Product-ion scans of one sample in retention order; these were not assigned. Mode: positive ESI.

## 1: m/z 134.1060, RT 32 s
strong (>30%): 87.0993 86.0962
medium (5-30%): 134.1073
weak (<5%): 132.1014 88.1016

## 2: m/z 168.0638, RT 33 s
strong (>30%): 151.0966
medium (5-30%): 168.0635 141.0101 140.9464 89.0601 84.9585
weak (<5%): 162.0084 158.1197 125.9832 97.0823

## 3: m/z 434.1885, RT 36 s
strong (>30%): 434.1870
medium (5-30%): 432.2879 432.2056 398.1056 347.1644 332.3224 327.9703 325.8375 305.1209 290.8768 273.1451 268.9781 238.0770 219.0970 201.0701 180.1589 177.1648 174.0008 169.0917 159.0504 146.0268 143.9984 140.0373 137.0418 132.0986 128.0899 114.0860 100.1089
weak (<5%): 416.1738 306.1224 300.9050 245.1223 204.0818 162.0049 127.0778 123.0536

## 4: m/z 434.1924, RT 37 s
strong (>30%): 434.1898
medium (5-30%): 402.9969 389.7561 374.1613 339.1042 306.1293 288.1366 257.2028 244.1996 185.0205 169.1037 138.0524 127.0871 120.0476
weak (<5%): 409.0449 396.1878 348.1543 341.9185 308.1930 299.1233 289.1667 281.1246 273.1498 272.1492 269.1064 258.0911 257.0804 254.1729 250.0320 224.0811 223.1661 209.0360 204.0906 173.0737 159.0565 112.0429

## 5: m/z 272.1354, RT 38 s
strong (>30%): 272.1352 212.1034
medium (5-30%): 255.1116 229.1289 213.1040 169.0987 166.0980 112.1073
weak (<5%): 270.2789 267.9630 266.8982 264.1517 255.1414 232.0668 230.1313 228.1289 227.1095 220.0463 214.1174 213.0394 212.0712 211.9137 211.0349 210.1151 202.0065 167.0922 165.9811 159.0797 142.0546 140.0300 137.0484 132.1069 130.1229 119.0130 116.0712 84.0427

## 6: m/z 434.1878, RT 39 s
strong (>30%): 434.1863
medium (5-30%): 399.1527 324.1616 321.7330 268.9064 266.0961 215.0855 201.0639 191.8328 191.0081 187.0705 169.0989
weak (<5%): 431.0279 400.1727 380.9742 368.6838 365.1753 352.9831 349.1829 304.1089 302.9992 301.9858 281.1522 270.1989 263.0977 211.1575 202.0680 199.1629 198.1613 196.1072 195.0384 168.1132 146.0111 133.0878 127.0602 86.0931

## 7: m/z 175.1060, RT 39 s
strong (>30%): 175.1070 129.1028
medium (5-30%): 157.0928 152.9725 148.0271 140.0709 139.0734 130.1039 123.0367 114.0852 112.0986 100.0205
weak (<5%): 149.9866 130.0836

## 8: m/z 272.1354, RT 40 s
strong (>30%): 272.1363 212.1037
medium (5-30%): 229.1291 213.1053 184.1095 166.0982 159.0721
weak (<5%): 254.1165 243.9746 237.1741 237.0728 230.0535 214.1122 212.2078 212.0237 186.9095 186.1244 169.0968 142.0890 142.0532 138.0126 125.0584 114.0278 112.1121 100.0478 97.0658 96.0791

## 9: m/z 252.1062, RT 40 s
strong (>30%): 136.0615
medium (5-30%): 137.0490
weak (<5%): 235.0931 218.0507 216.1749 195.1463 162.9860 160.9879 142.0886 123.0689 121.0976 99.0452

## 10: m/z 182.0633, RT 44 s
strong (>30%): 182.0671
medium (5-30%): 167.0442 165.0399 159.9671 141.9571 122.0569 113.9631
weak (<5%): 168.0457 164.0521 164.0245 158.9099 152.0087 150.0547 148.0385 145.9364 142.9344 139.9628 137.0745 136.0773 118.0638 112.0853 95.0629

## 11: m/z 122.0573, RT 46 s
strong (>30%): 122.0572
medium (5-30%): 110.3841

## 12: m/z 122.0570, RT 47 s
strong (>30%): 122.0579
weak (<5%): 113.9635

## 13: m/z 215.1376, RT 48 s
strong (>30%): 215.1387 116.0693
medium (5-30%): 193.0049 134.0622 117.0760
weak (<5%): 197.0811 193.9437 175.9751 169.1362 140.0754 122.0541 118.0864

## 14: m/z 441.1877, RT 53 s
strong (>30%): 276.1087 186.0736 168.0637 138.0559 126.0522
medium (5-30%): 439.2294 414.0743 401.3319 389.9557 373.2103 360.1235 355.1250 341.2901 338.1363 331.2234 321.2000 310.1593 296.1056 284.0435 278.1189 277.1130 262.0581 260.0612 250.0124 234.9893 206.0460 182.0519 182.0143 167.0861 166.0900 166.0658 158.0487 145.0644 144.0617 139.0566 120.0802

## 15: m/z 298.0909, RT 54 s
strong (>30%): 298.0884
medium (5-30%): 294.0993 280.2253 279.9499 258.0789 256.1330 239.1024 235.1145 226.0694 222.9992 218.0111 217.1037 211.1117 208.0559 202.0831 195.1153 167.0564 163.0836 152.0585 120.0827 83.0814
weak (<5%): 251.0901 230.9588 220.0776 216.0698 199.9778 196.0572 164.0797 111.1184 101.0725

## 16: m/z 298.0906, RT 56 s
strong (>30%): 276.1065 241.0314 233.9245 226.0667 219.0345 201.0708 198.0734 198.0456 195.1502 167.1209 167.0583 149.0712 149.0118 141.1044 136.0741 133.0680
medium (5-30%): 296.1249 289.0699 281.1552 279.1196 273.8134 258.0056 250.9082 236.0949 208.0583 197.0895 185.0541 152.0571

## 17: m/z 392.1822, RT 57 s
strong (>30%): 227.1033 166.0866 120.0810
medium (5-30%): 228.1082 131.0480
weak (<5%): 390.1496 390.0797 381.0047 365.1978 354.1821 347.1880 347.0433 329.1777 322.1291 304.0743 303.1314 297.1372 247.0710 235.1315 235.0420 230.1420 228.1920 211.1060 210.0041 209.0981 183.1028 182.0725 167.0823 149.0589 144.9637 134.9912 117.0692 116.0681 93.0728

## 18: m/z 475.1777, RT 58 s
strong (>30%): 249.0830
medium (5-30%): 475.1745 439.1438 431.0473 408.0680 395.0695 392.0818 382.8024 357.0256 335.0050 314.0394 284.1531 265.0483 261.0618 260.1215 253.1019 251.0948 251.0651 250.0861 227.1054 217.0295 216.9657 209.0306 199.1011 189.0722 166.0913 158.0477 138.0525 136.0068
weak (<5%): 249.0515

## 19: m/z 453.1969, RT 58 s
strong (>30%): 227.1026
medium (5-30%): 438.1988 354.0989 293.0580 255.0737 237.0711 229.1182 228.1034 215.1375 209.0921 123.1170 116.0725
weak (<5%): 451.1738 436.0615 434.1269 434.0877 418.1484 357.1128 344.1844 340.1014 327.0213 297.0340 294.1447 293.1081 273.0732 252.9959 237.0173 225.1084

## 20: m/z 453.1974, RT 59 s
strong (>30%): 227.1034
medium (5-30%): 438.1821 437.8844 437.0679 419.8033 339.1105 315.0535 312.0152 241.0094 239.9213 228.0900 209.0897 116.0721
weak (<5%): 451.0536 422.1872 309.0542 293.1154 271.0743 253.1601 252.0961 232.9573 232.0695 231.0869 226.0329 224.0973 206.0870 189.0374 181.0974 178.0678 117.0484

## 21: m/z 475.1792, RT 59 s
strong (>30%): 249.0846
medium (5-30%): 318.0902 317.0904 316.0413 253.0162 250.0911 249.1407 247.0747 247.0419 246.1455 227.0978 215.1420 210.0502 204.0892 175.1424
weak (<5%): 458.2064 457.1669 414.2942 384.9864 321.0723 311.1905 310.2120 299.0285 289.1386 279.1314 267.0970 247.1088 124.0885 117.0570

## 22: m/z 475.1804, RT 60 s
strong (>30%): 249.0834
medium (5-30%): 473.1349 429.2971 427.8398 422.9679 422.1036 421.0241 352.0764 330.0247 328.0432 301.0798 276.1082 266.0569 260.9413 251.0947 250.0857 237.1182 230.0942 227.1037 210.0129 199.0253 186.0707 144.0660 126.0510 124.0796 89.0581 86.0970 75.0559
weak (<5%): 387.7720 378.9798

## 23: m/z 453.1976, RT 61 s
strong (>30%): 227.1033
medium (5-30%): 453.2043 391.1065 365.0506 363.0287 357.1113 337.1565 302.0721 260.1214 228.1152 223.0192 209.0938 181.0958 116.0695
weak (<5%): 451.0171 443.0289 433.9283 426.1748 413.0062 394.0789 317.1089 305.3656 270.9438 266.1045 261.1677 258.0964 245.1158 230.0821 228.0347 220.1018 192.1111 188.0937 188.0351 86.0616

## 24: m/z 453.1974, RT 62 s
strong (>30%): 227.1039
medium (5-30%): 228.1049 209.0895 116.0700
weak (<5%): 451.1853 437.2241 431.9521 430.0741 427.3232 418.9581 416.2010 408.9892 393.0685 370.2307 345.1325 339.0829 312.1127 309.0150 293.1338 283.0923 279.1812 279.0761 271.0626 265.0862 257.0808 256.0814 248.1391 237.1203 229.1005 205.0678 185.0008 165.0657 157.0732 126.0560 117.0737 102.9926

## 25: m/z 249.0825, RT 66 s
strong (>30%): 231.0850 213.1172 201.0514 190.0478 181.9942 174.9872 137.0451
medium (5-30%): 206.9249 162.9731

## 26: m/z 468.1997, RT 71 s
strong (>30%): 242.0988 227.1012
medium (5-30%): 461.1978 453.1975 413.0191 391.3327 367.9551 360.0324 353.1056 327.0448 322.0359 312.2213 311.2154 308.9822 301.0779 300.0140 291.0045 271.0656 249.1187 249.0883 243.1084 236.0806 235.0462 231.0153 219.0556 216.0580 212.1283 153.0565 152.0536 126.0542 98.9877
weak (<5%): 452.1490 436.1411 311.9258

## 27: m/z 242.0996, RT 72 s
strong (>30%): 242.1015
medium (5-30%): 227.0977 224.1118 206.0423 127.0541 84.0455
weak (<5%): 234.1128 207.2289 198.1330 182.1023 153.0498 145.0511 142.0483 134.0877 128.0517

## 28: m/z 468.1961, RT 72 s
strong (>30%): 242.0997
medium (5-30%): 405.2879 277.0603 249.0849 243.1070 227.1000 138.0564
weak (<5%): 465.1635 450.1739 446.9668 385.1097 384.0890 364.1147 359.2542 359.0377 357.0662 340.0793 301.0768 295.1214 283.0650 281.0154 265.0750 253.0719 251.0547 250.0856 246.1380 245.0844 242.2668 240.0658 239.0956 220.1172 199.1073 171.1152 167.0204

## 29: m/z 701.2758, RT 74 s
strong (>30%): 249.0847
medium (5-30%): 699.3107 670.6816 648.5677 645.0081 625.9697 624.6659 592.1092 562.1990 547.6068 529.1086 526.9187 518.5567 508.6508 507.8991 506.9823 486.0117 476.1906 475.1872 454.5320 453.1876 422.0425 412.0874 374.0912 344.0282 340.0078 321.0828 320.1970 267.1148 253.1546 251.0812 228.1040 227.1022 184.1466 165.0613
weak (<5%): 273.1371

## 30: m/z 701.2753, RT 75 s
strong (>30%): 476.1806 475.1809 249.0838
medium (5-30%): 656.2238 644.4474 644.0231 610.0545 607.4825 557.5712 554.9360 516.1230 499.1411 496.1612 479.2183 479.1866 477.1860 474.1246 473.1696 459.1459 455.1931 452.1550 440.9546 372.1166 349.6710 313.0216 276.0099 271.1268 258.0627 250.0859 242.1031 237.0532 228.1080 228.0848 227.0982 160.0972
weak (<5%): 448.4886

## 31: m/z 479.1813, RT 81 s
strong (>30%): 204.0842 138.0535
medium (5-30%): 477.1902 477.1455 477.1172 465.4362 454.4862 449.0159 446.1867 428.4673 403.0083 392.1069 353.1046 277.1317 276.1146 276.0870 273.0430 257.0481 255.0864 253.0600 251.0743 249.0839 239.8806 228.0629 205.0642 203.1086 194.0367 191.1541 186.0773 168.0626 160.0313 144.0671 139.0852 137.0488 126.0550 98.0609

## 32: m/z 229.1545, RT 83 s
strong (>30%): 224.0518 210.0977 209.0916 207.0209 204.9674 188.0520 182.0259 153.0647 148.0467 145.0394 117.0732 116.0701 101.0565 96.0806 85.0464

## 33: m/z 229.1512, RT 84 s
strong (>30%): 229.1515 211.1055 206.0846 204.9679 187.0551 181.9710 175.0300 147.1101 146.0076 145.9624 135.0154 117.0762 115.0777 103.0912 103.0392
medium (5-30%): 212.1094 191.9295 187.9832 173.0726 140.0291 133.0299 128.9486 119.9863 114.9706

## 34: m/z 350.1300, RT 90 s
strong (>30%): 350.1329
medium (5-30%): 332.1512 331.1346 331.0543 327.8335 322.8204 321.2287 312.9258 308.9941 305.0361 288.1333 285.1403 276.9998 268.9949 250.0913 227.2105 215.0213 213.1590 210.1174 201.1107 173.0546 156.9034 153.0614 133.0800 133.0519 89.0596
weak (<5%): 289.1293 272.0233 200.1713

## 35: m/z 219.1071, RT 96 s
strong (>30%): 219.1082 217.1031
medium (5-30%): 202.0981 196.9511 194.9953 173.9404 172.9439 163.9714 139.0754 131.0740 131.0010 125.9874 102.0093

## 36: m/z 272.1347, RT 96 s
strong (>30%): 272.1359 212.1013
medium (5-30%): 255.1068 229.1261 226.1080 183.0952 166.0960 142.0814 123.0383 117.0560
weak (<5%): 256.1052 254.1295 242.9973 240.9476 230.1316 213.1047 205.0329 189.0600 167.0977 156.1033 138.0299 112.0481 98.0363 86.0966

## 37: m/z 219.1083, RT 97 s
strong (>30%): 219.1070 217.1064 192.0111
medium (5-30%): 194.9459 177.0021 174.0569 147.1160 134.0134 84.9582

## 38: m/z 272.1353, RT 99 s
strong (>30%): 272.1342 212.1036 166.0988
medium (5-30%): 230.1283 229.1289 213.1071 186.1203 141.0989
weak (<5%): 260.0407 255.1179 228.0478 225.2238 211.8717 209.0811 205.0351 205.0126 195.0954 192.1054 184.1011 180.9939 170.0984 169.0966 167.1013 165.0562 160.0935 156.8854 131.0437 130.0855 125.0959 124.0529 123.0921 123.0541 115.0746 110.9683 110.0399 86.0957

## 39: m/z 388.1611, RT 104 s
strong (>30%): 388.1613 343.1464 110.0697
medium (5-30%): 373.1506 373.0952 372.2045 372.1335 370.3580 370.2029 359.1850 358.3453 345.1520 344.1502 300.1231 284.0145 271.1219 264.0712 255.0972 254.0959 236.1086 231.1689 227.1042 226.0968 223.1424 221.1732 220.0122 217.0562 212.1077 211.0484 201.1692 194.1024 145.1052 139.0742 132.0603 114.0972
weak (<5%): 137.0848

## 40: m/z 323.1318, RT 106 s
strong (>30%): 323.1293
medium (5-30%): 321.1349 288.9003 287.9008 262.0924 235.1164 234.1233 227.0428 212.9803 209.0975 207.0791 203.0481 183.9275 182.0998 181.0962 155.1162 155.0470 150.0590 133.0540 107.0863 84.0812
weak (<5%): 304.1341 161.0551

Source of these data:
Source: Homo sapiens
Instrument: maXis impact HD
Preparation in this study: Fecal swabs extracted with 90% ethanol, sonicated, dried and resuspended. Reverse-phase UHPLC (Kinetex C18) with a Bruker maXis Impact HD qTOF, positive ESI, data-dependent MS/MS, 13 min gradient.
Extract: 90% ethanol-water
Material: stool (fecal swab)
Method: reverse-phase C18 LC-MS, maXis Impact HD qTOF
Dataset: American Gut Phase 1 - Metabolomics
Keywords: human, stool, fecal, metabolome
Accession: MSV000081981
